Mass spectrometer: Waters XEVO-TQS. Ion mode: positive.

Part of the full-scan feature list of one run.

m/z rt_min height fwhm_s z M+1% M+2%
165.746 20.74 6.4e6 282 - - -
364.075 20.74 5.9e6 278 - - -
363.883 20.74 5.4e6 288 - - -
305.244 20.74 4.9e6 54 - - -
242.954 20.90 8.4e6 361 - - -
364.331 20.90 6.2e6 149 - - -
226.502 20.90 5.8e6 22 - - -
81.363 20.90 5.5e6 25 - - -
207.103 20.90 5.0e6 44 - - -
210.176 20.95 6.2e6 142 - - -
364.203 20.95 5.4e6 294 - - -
313.246 20.95 5.1e6 209 - - -
121.826 21.00 9.5e6 335 - - -
210.112 21.00 6.0e6 171 - - -
364.011 21.00 5.9e6 22 - - -
175.093 21.00 5.4e6 44 - - -
314.142 21.00 5.4e6 57 - - -
275.220 21.06 7.8e6 364 - - -
122.403 21.06 5.9e6 73 - - -
253.261 21.06 5.4e6 19 - - -
146.795 21.11 7.5e6 291 - - -
145.835 21.11 6.5e6 177 - - -
111.006 21.11 5.7e6 60 - - -
242.698 21.16 6.1e6 76 - - -
166.322 21.16 6.0e6 82 - - -
363.947 21.16 5.1e6 28 - - -
364.267 21.22 5.2e6 32 - - -
226.950 21.27 5.4e6 22 - - -
211.905 21.27 5.0e6 32 - - -
121.762 21.32 8.3e6 304 - - -
146.283 21.32 5.6e6 120 - - -
132.326 21.37 7.9e6 41 - - -
111.198 21.37 7.1e6 28 - - -
313.118 21.37 5.5e6 51 - - -
207.167 21.37 5.4e6 98 - - -
140.905 21.43 6.4e6 22 - - -
209.920 21.43 5.5e6 92 - - -
149.676 21.43 5.1e6 60 - - -
98.266 21.48 5.5e6 32 - - -
146.091 21.58 6.7e6 171 - - -
